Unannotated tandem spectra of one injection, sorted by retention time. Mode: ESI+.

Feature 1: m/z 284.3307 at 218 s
strong (>30%): 152.0566 284.3307
medium (5-30%): 153.0600
weak (<5%): 84.0446 112.0505 126.0550 138.0551 144.9411

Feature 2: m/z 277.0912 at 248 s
strong (>30%): 132.0068 173.0332 191.0431
medium (5-30%): 132.9904 156.0061 192.0406 213.9230 219.0387 260.0207
weak (<5%): 75.1100 88.0391 157.1829 175.0476

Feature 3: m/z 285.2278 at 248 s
strong (>30%): 227.1755
medium (5-30%): 210.1486 228.1785
weak (<5%): 98.0964 109.9092 112.0504 182.9800 240.2322

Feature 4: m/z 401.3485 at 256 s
strong (>30%): 240.2320
medium (5-30%): 241.2355 343.2951
weak (<5%): 344.2996 388.9796

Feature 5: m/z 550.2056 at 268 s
strong (>30%): 176.0657
medium (5-30%): 210.0511 329.1425 482.2173
weak (<5%): 159.9931 166.9484 177.0690 341.2622

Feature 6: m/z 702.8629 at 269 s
strong (>30%): 90.9766 158.9640 226.9516
medium (5-30%): 362.9267 430.9135
weak (<5%): 159.9682 176.0655 227.9543 294.9373 312.9149 363.9279 380.9028 673.2797

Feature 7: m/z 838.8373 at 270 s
strong (>30%): 90.9766 158.9642 226.9516
medium (5-30%): 176.0665 227.9549 362.9271 430.9142
weak (<5%): 123.8737 143.9096 294.9395 328.8407 349.3991 363.9306 513.3166 628.1645

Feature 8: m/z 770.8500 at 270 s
strong (>30%): 90.9766 158.9640 226.9516
medium (5-30%): 176.0653 362.9261 430.9145
weak (<5%): 141.1622 227.9557 294.9386 397.1308 482.2184 649.2494

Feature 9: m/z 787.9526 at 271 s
strong (>30%): 176.0657 312.0399
medium (5-30%): 184.0732 226.9536 448.0125
weak (<5%): 90.9769 104.0947 158.9639 177.0695 244.0541 313.0412 329.1456 516.0067 690.0563

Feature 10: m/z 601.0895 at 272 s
strong (>30%): 176.0658
medium (5-30%): 177.0686 194.0224 329.1425 397.1296
weak (<5%): 586.4483

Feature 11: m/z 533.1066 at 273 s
strong (>30%): 176.0658 194.0227
medium (5-30%): 329.1414 329.9956 397.1304
weak (<5%): 75.9588 177.0694 353.3120

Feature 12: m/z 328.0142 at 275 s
strong (>30%): 176.0658 192.0396
medium (5-30%): 124.9225 193.0434
weak (<5%): 122.9242 177.0693 178.0318 186.8178 265.2404 274.3446 291.1494 300.2751

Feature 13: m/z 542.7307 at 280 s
strong (>30%): 122.9244 206.8858
medium (5-30%): 290.8463
weak (<5%): 128.0757 189.0412 189.1498 196.0122 298.2771 362.2524 386.4502 462.1735

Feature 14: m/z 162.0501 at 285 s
strong (>30%): 162.0502
medium (5-30%): 84.0443 116.0708 130.0499
weak (<5%): 102.0545

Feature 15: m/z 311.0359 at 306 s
strong (>30%): 120.0114 190.0167
medium (5-30%): 92.0169 203.9770 211.2538 311.0371

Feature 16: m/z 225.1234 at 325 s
strong (>30%): 117.9796 161.9695 225.1231
medium (5-30%): 114.9564 115.9639 116.9721 132.9663 139.9878 140.9955 143.9587 149.1073 179.9785 184.9855
weak (<5%): 111.0287 133.9740 192.9214 197.8329 198.0012

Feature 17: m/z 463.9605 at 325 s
strong (>30%): 222.0016 268.0064 286.0162
medium (5-30%): 170.0428 240.0114 269.0063 287.0186 365.9833
weak (<5%): 91.0002 107.1210 210.1679

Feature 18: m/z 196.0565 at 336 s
strong (>30%): 132.0141
medium (5-30%): 86.0088 104.0192 114.0036 122.0298 133.0152 150.0247 151.0257 153.1386 155.0302
weak (<5%): 87.0093 105.0201 115.0048 128.0191 139.0754 140.0707 168.1621

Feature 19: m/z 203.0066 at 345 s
strong (>30%): 156.9749 179.9907 198.0014
medium (5-30%): 132.0655 174.9854 180.9920
weak (<5%): 126.0547 138.0553 138.9642 144.0652 186.0879 199.0022

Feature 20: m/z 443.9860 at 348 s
strong (>30%): 112.0994 302.0186 346.0092
medium (5-30%): 130.9666 162.0085 172.0298 174.0084 186.0447 217.0268 229.9983 243.0060 258.0286 303.0214 347.0131
weak (<5%): 99.0915 114.9351 212.0241 230.0350

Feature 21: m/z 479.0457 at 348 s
strong (>30%): 112.0994 302.0186 346.0094
medium (5-30%): 162.0085 172.0289 174.0089 217.0278 258.0298 303.0218 315.9566 347.0122
weak (<5%): 99.0913 114.9351 136.0536 147.9314 186.0448

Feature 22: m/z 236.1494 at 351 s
strong (>30%): 236.1497
medium (5-30%): 191.0815
weak (<5%): 173.0703 177.0547 195.0408 213.9413

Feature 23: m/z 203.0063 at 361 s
strong (>30%): 156.9745 179.9906 198.0018
medium (5-30%): 167.8771 174.9851 180.9918
weak (<5%): 80.9961 175.9876 192.8984

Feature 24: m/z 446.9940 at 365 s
strong (>30%): 233.0422 349.0177
medium (5-30%): 261.0381 305.0263 350.0223
weak (<5%): 142.9112 187.1283 259.0232 263.2981 332.7856

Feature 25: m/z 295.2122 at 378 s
strong (>30%): 250.1910 295.2121
weak (<5%): 86.9171 95.0094 108.8880 251.1949 251.2228

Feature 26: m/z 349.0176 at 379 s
strong (>30%): 233.0428 261.0378 303.1337 305.0272 349.0179
medium (5-30%): 159.0063 161.9701 169.0273 189.0544 190.0513 199.0488 205.0118 207.0663 207.9750 231.9968 259.0228 285.1236 286.1048

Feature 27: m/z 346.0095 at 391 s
strong (>30%): 112.0994 302.0188
medium (5-30%): 114.9349 116.9506 130.9663 162.0086 172.0294 174.0079 186.0450 217.0265 229.9987 243.0064 258.0293 303.0212 346.0093
weak (<5%): 183.9924 212.0237 302.0501

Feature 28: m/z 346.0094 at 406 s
strong (>30%): 112.0994 302.0185
medium (5-30%): 90.9478 114.9355 116.9507 172.0300 186.0460 217.0285 229.9992 230.0353 243.0063 258.0300 261.0165 303.0237 346.0106
weak (<5%): 97.0766 99.0915 130.9666

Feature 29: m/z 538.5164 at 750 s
strong (>30%): 264.2680
medium (5-30%): 252.2682 265.2724 282.2758 283.2814
weak (<5%): 82.0651 96.0808 103.0400 132.8405 156.0544 266.9489 281.2963 300.3066 368.8510 520.5099 521.5053

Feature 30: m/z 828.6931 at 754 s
strong (>30%): 184.0732 264.2680
medium (5-30%): 86.0965 252.2692 265.2716 630.6165 631.6221 648.6234
weak (<5%): 83.0859 109.1015 148.0728 154.8392 179.0927 455.0839 551.5005 649.6334

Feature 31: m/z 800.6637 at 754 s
strong (>30%): 184.0730 264.2681
medium (5-30%): 252.2678 265.2717 602.5872 603.5891 620.5993
weak (<5%): 79.8779 89.0598 95.0852 253.2727 264.2960 282.2772 394.3482 590.5850 660.8682

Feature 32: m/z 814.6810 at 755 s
strong (>30%): 184.0734 264.2684
medium (5-30%): 252.2686 265.2712 282.2791 616.5997 617.6022
weak (<5%): 86.0963 87.0437 89.0597 124.9995 185.0766 330.9265 376.3591 432.8056 572.2935 618.6144 634.6140

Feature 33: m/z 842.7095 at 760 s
strong (>30%): 184.0734 264.2684
medium (5-30%): 86.0964 252.2690 265.2718 278.2841 292.2999 632.6302 644.6324 645.6343
weak (<5%): 152.1192 257.1078 549.1093 645.7440

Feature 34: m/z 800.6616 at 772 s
strong (>30%): 184.0734 264.2682
medium (5-30%): 252.2678 265.2720 282.2777 602.5911
weak (<5%): 128.0603 242.2734 312.9256 320.1642 553.0339

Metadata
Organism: Homo sapiens
Mass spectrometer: Q Exactive
Study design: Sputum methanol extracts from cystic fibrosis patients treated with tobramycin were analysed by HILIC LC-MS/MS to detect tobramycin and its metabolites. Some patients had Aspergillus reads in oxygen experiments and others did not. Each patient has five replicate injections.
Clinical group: cystic fibrosis
Method: HILIC positive DDA Q Exactive
Treatment: tobramycin
Material: sputum
Extract: methanol, then water/methanol 4:1
Data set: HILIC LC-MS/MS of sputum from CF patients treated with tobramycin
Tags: Cystic fibrosis, HILIC, Sputum
